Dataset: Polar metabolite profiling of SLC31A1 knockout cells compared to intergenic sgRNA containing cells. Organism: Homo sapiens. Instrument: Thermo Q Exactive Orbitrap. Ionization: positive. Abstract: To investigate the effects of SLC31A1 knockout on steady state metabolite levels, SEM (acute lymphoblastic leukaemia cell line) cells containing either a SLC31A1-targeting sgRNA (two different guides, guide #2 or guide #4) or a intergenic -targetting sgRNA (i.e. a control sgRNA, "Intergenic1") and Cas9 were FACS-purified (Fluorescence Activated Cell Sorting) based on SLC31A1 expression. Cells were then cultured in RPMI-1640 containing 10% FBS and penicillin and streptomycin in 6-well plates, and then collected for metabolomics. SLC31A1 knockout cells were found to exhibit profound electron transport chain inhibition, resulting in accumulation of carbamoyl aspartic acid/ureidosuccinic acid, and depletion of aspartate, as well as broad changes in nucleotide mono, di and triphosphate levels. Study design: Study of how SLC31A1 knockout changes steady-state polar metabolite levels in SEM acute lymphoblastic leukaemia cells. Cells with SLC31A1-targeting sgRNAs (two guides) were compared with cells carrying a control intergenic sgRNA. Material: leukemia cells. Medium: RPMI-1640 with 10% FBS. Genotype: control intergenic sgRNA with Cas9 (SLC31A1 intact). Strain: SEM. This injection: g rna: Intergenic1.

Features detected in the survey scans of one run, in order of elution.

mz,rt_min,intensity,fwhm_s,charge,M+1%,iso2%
311.087,10.56,2.3e5,46,-,-,-
249.045,10.58,1.3e6,12,-,-,-
326.108,10.58,1.1e6,43,-,-,-
316.102,10.58,4.2e5,38,-,-,-
164.055,10.60,1.9e6,9,-,-,-
352.123,10.60,1.3e6,27,1,20,-
260.076,10.60,1.3e6,63,-,-,-
139.087,10.60,1.3e6,18,-,-,-
300.071,10.60,7.7e5,87,-,-,-
176.055,10.60,5.0e5,30,-,-,-
422.129,10.60,4.0e5,67,-,-,-
282.060,10.60,3.4e5,57,-,-,-
439.019,10.60,3.1e5,12,-,-,-
356.097,10.60,2.8e5,60,-,-,-
349.074,10.60,2.5e5,10,-,-,-
293.098,10.62,1.6e6,36,-,-,-
226.056,10.62,6.1e5,9,-,-,-
335.108,10.62,5.3e5,24,-,-,-
344.097,10.62,4.9e5,87,-,-,-
307.065,10.62,4.8e5,13,-,-,-
226.034,10.62,3.8e5,17,-,-,-
140.034,10.62,3.6e5,80,-,-,-
315.082,10.62,3.6e5,32,-,-,-
241.154,10.62,3.5e5,472,-,-,-
183.029,10.62,3.1e5,27,-,-,-
452.139,10.62,2.8e5,70,-,-,-
209.003,10.62,2.4e5,18,-,-,-
326.087,10.62,2.3e5,68,-,-,-
309.071,10.62,2.2e5,16,-,-,-
332.097,10.64,9.7e5,50,-,-,-
392.118,10.64,6.4e5,72,-,-,-
480.134,10.64,6.2e5,14,-,-,-
386.071,10.64,4.1e5,13,-,-,-
259.044,10.64,3.4e5,21,-,-,-
329.048,10.64,2.3e5,9,-,-,-
403.097,10.64,2.2e5,17,-,-,-
244.045,10.66,2.0e6,15,1,11,-
327.082,10.66,5.5e5,16,-,-,-
374.119,10.66,2.7e5,13,-,-,-
232.081,10.68,1.8e6,43,-,-,-
207.061,10.72,1.4e6,13,-,-,-
263.123,10.72,1.3e6,10,-,-,-
249.108,10.72,4.6e5,17,-,-,-
391.086,10.74,7.0e5,17,-,-,-
340.123,10.74,4.4e5,27,-,-,-
209.055,10.74,3.2e5,15,-,-,-
144.982,10.76,1.2e6,112,-,-,-
314.088,10.76,5.0e5,77,-,-,-
243.061,10.76,4.5e5,18,-,-,-
201.051,10.76,3.9e5,21,-,-,-
823.929,10.76,3.0e5,12,-,-,-
172.024,10.77,1.9e6,12,-,-,-
146.045,10.77,1.2e6,12,-,-,-
143.045,10.77,6.0e5,10,-,-,-
410.129,10.77,5.9e5,42,-,-,-
316.113,10.77,5.7e5,14,-,-,-
180.029,10.77,2.4e5,22,-,-,-
199.035,10.77,2.3e5,6,-,-,-
139.050,10.77,2.3e5,127,-,-,-
221.113,10.79,6.0e5,46,-,-,-
335.073,10.79,3.7e5,10,-,-,-
145.061,10.79,3.1e5,10,-,-,-
198.040,10.81,1.6e6,13,-,-,-
316.066,10.81,6.1e5,98,-,-,-
146.980,10.81,5.5e5,102,-,-,-
365.118,10.81,4.9e5,31,-,-,-
382.134,10.81,4.5e5,38,-,-,-
431.079,10.81,3.1e5,16,-,-,-
301.054,10.81,2.6e5,68,-,-,-
279.082,10.81,2.6e5,24,-,-,-
706.224,10.83,1.5e6,27,-,-,-
250.056,10.83,6.3e5,16,-,-,-
618.448,10.83,5.9e5,10,-,-,-
244.081,10.83,4.5e5,85,-,-,-
395.128,10.83,3.4e5,13,-,-,-
466.119,10.83,2.8e5,32,-,-,-
339.082,10.83,2.2e5,17,-,-,-
350.108,10.85,1.7e6,20,1,12,-
705.938,10.85,1.2e6,24,-,-,-
320.097,10.85,1.1e6,62,-,-,-
432.113,10.85,3.3e5,82,-,-,-
617.947,10.87,2.1e6,27,-,-,-
618.072,10.87,1.8e6,30,-,-,-
161.056,10.87,1.2e6,24,-,-,-
706.511,10.87,8.8e5,27,-,-,-
270.060,10.87,7.4e5,51,-,-,-
356.118,10.87,4.0e5,38,-,-,-
426.124,10.87,3.9e5,85,-,-,-
823.427,10.87,3.8e5,24,3,97,-
240.050,10.87,3.5e5,76,-,-,-
184.048,10.87,3.1e5,10,-,-,-
285.071,10.87,3.0e5,80,-,-,-
618.197,10.89,1.8e6,21,-,-,-
617.821,10.89,1.5e6,29,-,-,-
292.102,10.89,1.3e6,40,-,-,-
234.061,10.89,9.6e5,46,-,-,-
304.066,10.89,7.1e5,31,-,-,-
420.113,10.89,6.8e5,44,-,-,-
362.108,10.89,6.6e5,67,-,-,-
617.696,10.89,6.1e5,32,-,-,-
